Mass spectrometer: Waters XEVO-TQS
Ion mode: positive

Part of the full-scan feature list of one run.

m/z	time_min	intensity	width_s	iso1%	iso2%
220.650	0.63	2.1e6	31	-	-
235.058	0.63	1.9e6	24	-	-
95.068	0.63	1.9e6	29	-	-
198.942	0.63	1.7e6	16	-	-
125.745	0.63	1.4e6	33	-	-
141.114	0.63	1.3e6	14	-	-
223.212	0.66	2.9e6	47	-	-
86.550	0.66	2.9e6	14	-	-
116.138	0.66	2.2e6	12	-	-
292.817	0.66	1.9e6	31	-	-
178.706	0.66	1.8e6	14	-	-
74.894	0.66	1.7e6	29	-	-
69.771	0.66	1.6e6	31	-	-
148.607	0.70	2.8e6	53	-	-
117.163	0.70	2.7e6	57	-	-
74.830	0.70	2.5e6	14	-	-
159.110	0.70	2.4e6	33	-	-
188.824	0.70	2.2e6	29	-	-
84.373	0.70	2.0e6	37	-	-
148.287	0.70	2.0e6	33	-	-
292.945	0.70	2.0e6	20	-	-
148.223	0.70	1.8e6	14	-	-
387.006	0.70	1.8e6	12	-	-
160.134	0.70	1.5e6	10	-	-
222.891	0.70	1.5e6	22	-	-
181.716	0.73	2.1e6	18	-	-
133.173	0.73	1.9e6	37	-	-
293.073	0.73	1.8e6	20	-	-
193.691	0.73	1.7e6	20	-	-
132.725	0.73	1.7e6	22	-	-
74.574	0.73	1.6e6	35	-	-
173.711	0.73	1.6e6	16	-	-
387.134	0.73	1.4e6	16	-	-
126.193	0.76	2.2e6	22	-	-
199.262	0.76	2.1e6	20	-	-
127.089	0.76	2.0e6	22	-	-
86.038	0.76	1.9e6	22	-	-
199.006	0.76	1.8e6	22	-	-
179.090	0.76	1.8e6	20	-	-
133.942	0.76	1.7e6	12	-	-
156.740	0.76	1.7e6	20	-	-
95.004	0.76	1.6e6	16	-	-
146.110	0.80	2.6e6	24	-	-
117.547	0.80	2.2e6	16	-	-
100.448	0.80	2.0e6	12	-	-
140.858	0.80	1.5e6	35	-	-
117.227	0.83	4.0e6	86	-	-
117.355	0.83	2.2e6	35	-	-
349.037	0.83	2.0e6	22	-	-
178.898	0.83	1.8e6	33	-	-
132.277	0.83	1.8e6	20	-	-
116.907	0.87	2.8e6	33	-	-
188.760	0.87	2.7e6	33	-	-
225.197	0.87	2.4e6	14	-	-
292.881	0.87	2.3e6	27	-	-
110.631	0.87	2.0e6	14	-	-
120.173	0.87	1.8e6	14	-	-
131.636	0.87	1.5e6	22	-	-
127.346	0.90	2.3e6	20	-	-
142.715	0.90	1.9e6	33	-	-
280.459	0.90	1.8e6	12	-	-
146.046	0.90	1.5e6	16	-	-
235.122	0.93	2.5e6	27	-	-
149.312	0.93	2.3e6	10	-	-
143.100	0.93	2.3e6	29	-	-
74.638	0.93	2.1e6	16	-	-
69.258	0.93	2.0e6	31	-	-
159.878	0.93	1.6e6	22	-	-
142.780	0.97	3.0e6	16	-	-
127.666	0.97	2.3e6	8	-	-
112.680	0.97	2.1e6	27	-	-
142.587	0.97	2.1e6	41	-	-
235.186	0.97	1.8e6	43	-	-
74.958	0.97	1.7e6	27	-	-
142.651	0.97	1.5e6	14	-	-
128.178	1.00	4.1e6	24	-	-
177.617	1.00	2.8e6	18	-	-
85.718	1.00	2.3e6	12	-	-
150.464	1.00	1.7e6	18	-	-
143.292	1.04	2.5e6	29	-	-
194.331	1.04	2.4e6	27	-	-
85.846	1.04	2.4e6	22	-	-
86.294	1.04	2.1e6	16	-	-
146.174	1.04	2.0e6	22	-	-
142.844	1.07	2.9e6	29	-	-
116.202	1.07	2.1e6	18	-	-
224.941	1.07	1.6e6	10	-	-
222.891	1.10	3.2e6	16	-	-
127.922	1.10	3.1e6	22	-	-
115.946	1.10	3.1e6	16	-	-
127.858	1.10	3.0e6	22	-	-
199.070	1.10	2.9e6	47	-	-
149.568	1.10	2.8e6	12	-	-
158.085	1.10	2.2e6	20	-	-
160.391	1.10	1.8e6	37	-	-
126.897	1.10	1.7e6	20	-	-
118.892	1.10	1.6e6	20	-	-
220.778	1.14	4.8e6	51	-	-
220.842	1.14	3.6e6	33	-	-
86.102	1.14	3.2e6	18	-	-
160.327	1.14	3.0e6	14	-	-
147.711	1.14	2.7e6	20	-	-
223.340	1.14	2.1e6	18	-	-
100.640	1.17	4.2e6	27	-	-
295.891	1.17	4.0e6	27	-	-
179.218	1.17	3.6e6	39	-	-
295.763	1.17	3.6e6	22	-	-
179.090	1.17	3.4e6	12	-	-
296.019	1.17	3.1e6	41	-	-
128.626	1.17	3.0e6	67	-	-
222.827	1.17	2.9e6	29	-	-
223.148	1.17	2.5e6	47	-	-
182.228	1.17	2.3e6	29	-	-
225.005	1.17	2.1e6	12	-	-
220.522	1.17	2.1e6	14	-	-
83.156	1.17	1.8e6	20	-	-
98.975	1.17	1.6e6	18	-	-
295.827	1.21	5.0e6	22	-	-
296.147	1.21	4.7e6	27	-	-
296.211	1.21	3.3e6	18	-	-
295.699	1.21	3.2e6	22	-	-
295.570	1.21	2.9e6	12	-	-
296.339	1.21	2.7e6	18	-	-
221.419	1.21	2.6e6	18	-	-
297.940	1.21	2.4e6	12	-	-
296.403	1.21	2.1e6	20	-	-
148.543	1.21	2.1e6	18	-	-
220.906	1.24	4.6e6	71	-	-
296.083	1.24	4.4e6	22	-	-
295.955	1.24	4.1e6	27	-	-
295.634	1.24	3.2e6	22	-	-
101.344	1.24	3.2e6	31	-	-
84.373	1.24	3.0e6	35	-	-
148.159	1.24	3.0e6	24	-	-
85.782	1.24	2.5e6	14	-	-
222.507	1.24	2.2e6	31	-	-
147.903	1.24	1.8e6	20	-	-
221.163	1.27	4.6e6	53	-	-
220.650	1.27	3.3e6	59	-	-
222.956	1.27	3.1e6	27	-	-
69.899	1.27	2.8e6	12	-	-
99.487	1.27	2.6e6	22	-	-
221.098	1.31	4.8e6	53	-	-
220.714	1.31	4.4e6	53	-	-
143.036	1.31	4.1e6	24	-	-
298.004	1.31	3.2e6	29	-	-
143.228	1.31	2.8e6	41	-	-
222.763	1.31	2.8e6	31	-	-
195.356	1.31	2.7e6	22	-	-
220.586	1.31	2.6e6	37	-	-
130.292	1.31	2.5e6	55	-	-
194.395	1.31	2.4e6	20	-	-
124.976	1.31	1.9e6	18	-	-
114.025	1.34	6.1e6	29	-	-
70.155	1.34	2.7e6	14	-	-
182.036	1.34	2.6e6	61	-	-
194.203	1.34	2.4e6	29	-	-
70.091	1.34	2.3e6	14	-	-
221.034	1.38	5.3e6	43	-	-
142.651	1.38	2.1e6	16	-	-
111.399	1.41	7.1e6	16	-	-
133.814	1.41	4.9e6	63	-	-
129.203	1.41	3.9e6	37	-	-
177.425	1.41	2.6e6	14	-	-
178.642	1.41	2.4e6	14	-	-
88.279	1.41	2.4e6	71	-	-
69.707	1.41	2.0e6	33	-	-
181.716	1.41	1.9e6	14	-	-
224.172	1.44	1.1e7	29	-	-
224.044	1.44	9.9e6	39	-	-
224.236	1.44	8.7e6	47	-	-
224.300	1.44	8.6e6	39	-	-
126.001	1.44	6.9e6	51	-	-
224.428	1.44	6.4e6	31	-	-
134.134	1.44	6.1e6	35	-	-
134.198	1.44	5.9e6	31	-	-
133.686	1.44	5.8e6	33	-	-
100.896	1.44	4.2e6	35	-	-
133.558	1.44	3.2e6	8	-	-
116.907	1.44	2.8e6	16	-	-
225.197	1.44	2.5e6	16	-	-
170.637	1.44	2.1e6	43	-	-
223.916	1.48	1.0e7	33	-	-
223.788	1.48	9.9e6	24	-	-
239.028	1.48	9.7e6	10	-	-
239.285	1.48	9.6e6	12	-	-
224.108	1.48	9.5e6	53	-	-
223.980	1.48	9.2e6	33	-	-
223.852	1.48	8.6e6	31	-	-
239.349	1.48	8.4e6	14	-	-
239.413	1.48	8.2e6	12	-	-
238.900	1.48	7.9e6	14	-	-
239.093	1.48	7.9e6	12	-	-
238.836	1.48	7.5e6	14	-	-
239.157	1.48	7.4e6	14	-	-
223.724	1.48	7.3e6	37	-	-
223.660	1.48	7.3e6	20	-	-
238.772	1.48	7.1e6	12	-	-
224.364	1.48	6.9e6	31	-	-
238.644	1.48	6.8e6	8	-	-
238.708	1.48	6.3e6	10	-	-
239.477	1.48	6.1e6	10	-	-
133.750	1.48	6.1e6	24	-	-
113.833	1.48	5.6e6	37	-	-
133.942	1.48	5.2e6	37	-	-
134.070	1.48	5.1e6	53	-	-
134.262	1.48	4.9e6	65	-	-
134.006	1.48	4.9e6	88	-	-
114.281	1.48	4.7e6	69	-	-
239.541	1.48	4.2e6	14	-	-
134.326	1.48	3.8e6	45	-	-
221.291	1.48	3.7e6	35	-	-
138.873	1.48	3.3e6	33	-	-
133.622	1.48	3.3e6	47	-	-
128.562	1.48	3.2e6	22	-	-
181.844	1.48	2.8e6	51	-	-
124.015	1.48	2.4e6	14	-	-
196.124	1.48	2.3e6	20	-	-
114.153	1.51	8.0e6	29	-	-
239.221	1.51	8.0e6	14	-	-
238.964	1.51	7.4e6	18	-	-
133.878	1.51	5.3e6	49	-	-
100.704	1.51	4.9e6	27	-	-
223.596	1.51	4.2e6	37	-	-
142.715	1.51	3.3e6	12	-	-
114.409	1.51	3.1e6	43	-	-
293.137	1.51	2.3e6	18	-	-
114.217	1.55	6.3e6	45	-	-
113.897	1.55	5.4e6	33	-	-
127.153	1.55	3.8e6	22	-	-
129.715	1.55	3.2e6	20	-	-
127.089	1.55	3.2e6	14	-	-
113.577	1.55	3.1e6	24	-	-
84.565	1.55	2.9e6	39	-	-
132.853	1.55	2.9e6	31	-	-
181.908	1.55	2.7e6	35	-	-
224.877	1.55	2.5e6	20	-	-
227.054	1.58	9.5e7	8	-	-
227.182	1.58	9.4e7	8	-	-
227.118	1.58	9.4e7	8	-	-
227.246	1.58	9.2e7	8	-	-
227.310	1.58	8.9e7	8	-	-
226.990	1.58	8.9e7	8	-	-
227.374	1.58	8.6e7	8	-	-
226.798	1.58	8.3e7	8	-	-
226.862	1.58	8.0e7	8	-	-
226.926	1.58	8.0e7	8	-	-
227.438	1.58	7.8e7	8	-	-
227.502	1.58	6.3e7	8	-	-
226.734	1.58	5.9e7	8	-	-
226.670	1.58	4.2e7	8	-	-
227.566	1.58	3.7e7	8	-	-
227.630	1.58	2.7e7	8	-	-
226.606	1.58	1.6e7	8	-	-
228.142	1.58	1.5e7	10	-	-
227.950	1.58	1.5e7	10	-	-
227.758	1.58	1.3e7	8	-	-
228.206	1.58	1.3e7	10	-	-
227.886	1.58	1.3e7	10	-	-
227.822	1.58	1.3e7	8	-	-
228.078	1.58	1.3e7	14	-	-
227.694	1.58	1.2e7	8	-	-
228.335	1.58	1.2e7	8	-	-
228.399	1.58	1.2e7	8	-	-
228.270	1.58	1.1e7	12	-	-
228.014	1.58	1.1e7	8	-	-
228.463	1.58	9.9e6	12	-	-
113.064	1.58	6.3e6	12	-	-
149.824	1.58	5.6e6	88	-	-
84.821	1.58	5.5e6	63	-	-
113.961	1.58	5.2e6	31	-	-
114.089	1.58	5.1e6	63	-	-
82.836	1.58	4.4e6	31	-	-
112.680	1.58	4.4e6	27	-	-
100.768	1.58	4.1e6	96	-	-
83.092	1.58	4.0e6	27	-	-
82.772	1.58	3.8e6	14	-	-
152.834	1.58	3.6e6	16	-	-
112.744	1.58	3.4e6	94	-	-
116.843	1.58	3.4e6	37	-	-
83.028	1.58	3.3e6	14	-	-
133.237	1.58	2.7e6	16	-	-
142.587	1.58	2.2e6	14	-	-
111.207	1.61	9.6e6	16	-	-
110.887	1.61	9.2e6	20	-	-
110.951	1.61	9.2e6	18	-	-
110.695	1.61	7.7e6	20	-	-
112.104	1.61	6.4e6	45	-	-
111.911	1.61	6.1e6	53	-	-
127.858	1.61	5.7e6	55	-	-
149.952	1.61	5.5e6	59	-	-
112.808	1.61	5.4e6	106	-	-
113.769	1.61	5.0e6	65	-	-
149.696	1.61	4.8e6	88	-	-
129.971	1.61	4.7e6	22	-	-
112.872	1.61	4.6e6	73	-	-
101.088	1.61	4.5e6	92	-	-
111.719	1.61	4.4e6	16	-	-
113.641	1.61	4.1e6	53	-	-
114.345	1.61	3.4e6	53	-	-
181.972	1.61	3.1e6	80	-	-
153.090	1.61	3.1e6	18	-	-
152.898	1.61	2.9e6	49	-	-
87.639	1.61	2.6e6	41	-	-
153.282	1.61	2.5e6	18	-	-
282.892	1.65	1.1e7	8	-	-
111.015	1.65	1.0e7	31	-	-
283.148	1.65	1.0e7	10	-	-
87.127	1.65	9.9e6	31	-	-
111.079	1.65	9.4e6	18	-	-
111.143	1.65	9.2e6	16	-	-
283.276	1.65	8.6e6	8	-	-
282.956	1.65	8.2e6	8	-	-
86.614	1.65	6.2e6	59	-	-
110.567	1.65	6.0e6	33	-	-
194.715	1.65	5.9e6	29	-	-
101.024	1.65	5.9e6	84	-	-
282.636	1.65	5.7e6	14	-	-
127.730	1.65	5.4e6	61	-	-
100.832	1.65	5.1e6	73	-	-
87.383	1.65	5.1e6	35	-	-
113.705	1.65	5.0e6	35	-	-
101.216	1.65	4.7e6	77	-	-
168.844	1.65	4.1e6	20	-	-
101.280	1.65	4.0e6	41	-	-
121.774	1.65	3.5e6	16	-	-
132.725	1.65	3.4e6	18	-	-
116.971	1.65	3.4e6	12	-	-
127.282	1.65	3.3e6	33	-	-
117.099	1.65	3.0e6	18	-	-
178.834	1.65	3.0e6	47	-	-
69.258	1.65	2.9e6	43	-	-
178.898	1.65	2.9e6	14	-	-
117.163	1.65	2.6e6	14	-	-
97.950	1.65	2.5e6	12	-	-
131.060	1.68	3.2e7	16	-	-
130.868	1.68	3.0e7	16	-	-
131.188	1.68	2.6e7	16	-	-
131.252	1.68	2.5e7	22	-	-
130.804	1.68	2.5e7	16	-	-
130.740	1.68	2.4e7	22	-	-
283.212	1.68	1.2e7	8	-	-
283.020	1.68	1.0e7	8	-	-
283.404	1.68	9.5e6	8	-	-
87.191	1.68	8.6e6	41	-	-
86.999	1.68	7.7e6	41	-	-
87.319	1.68	7.2e6	51	-	-
86.871	1.68	7.1e6	27	-	-
86.935	1.68	7.0e6	35	-	-
194.971	1.68	6.7e6	20	-	-
282.700	1.68	6.7e6	8	-	-
194.907	1.68	5.4e6	16	-	-
150.272	1.68	4.7e6	86	-	-
195.420	1.68	4.5e6	14	-	-
86.550	1.68	4.5e6	57	-	-
223.020	1.68	3.3e6	94	-	-
328.099	1.68	3.1e6	18	-	-
194.523	1.68	3.0e6	22	-	-
98.014	1.68	2.9e6	22	-	-
87.447	1.68	2.8e6	14	-	-
160.519	1.68	2.2e6	27	-	-
130.996	1.72	2.9e7	18	-	-
130.932	1.72	2.9e7	16	-	-
131.124	1.72	2.7e7	20	-	-
130.676	1.72	2.1e7	22	-	-
131.316	1.72	1.9e7	18	-	-
131.380	1.72	1.8e7	12	-	-
130.612	1.72	1.8e7	29	-	-
130.548	1.72	1.3e7	18	-	-
195.164	1.72	9.1e6	10	-	-
87.255	1.72	7.9e6	37	-	-
195.099	1.72	7.3e6	16	-	-
195.356	1.72	7.2e6	14	-	-
195.035	1.72	7.0e6	14	-	-
194.843	1.72	6.8e6	12	-	-
128.242	1.72	6.5e6	43	-	-
128.050	1.72	6.4e6	43	-	-
195.292	1.72	6.3e6	18	-	-
195.228	1.72	6.2e6	20	-	-
125.809	1.72	6.2e6	51	-	-
328.035	1.72	6.1e6	20	-	-
85.013	1.72	5.8e6	59	-	-
194.779	1.72	5.6e6	24	-	-
128.434	1.72	4.8e6	41	-	-
84.629	1.72	4.7e6	41	-	-
84.693	1.72	4.7e6	92	-	-
96.989	1.72	4.4e6	12	-	-
100.448	1.72	4.0e6	59	-	-
127.602	1.72	4.0e6	57	-	-
194.587	1.72	3.7e6	45	-	-
168.652	1.72	3.6e6	10	-	-
153.026	1.72	3.5e6	53	-	-
133.045	1.72	3.3e6	55	-	-
97.758	1.72	3.1e6	29	-	-
116.010	1.72	3.1e6	14	-	-
149.568	1.72	3.0e6	112	-	-
139.065	1.72	2.9e6	41	-	-
235.507	1.72	2.7e6	31	-	-
97.694	1.72	2.5e6	14	-	-
251.835	1.72	2.4e6	29	-	-
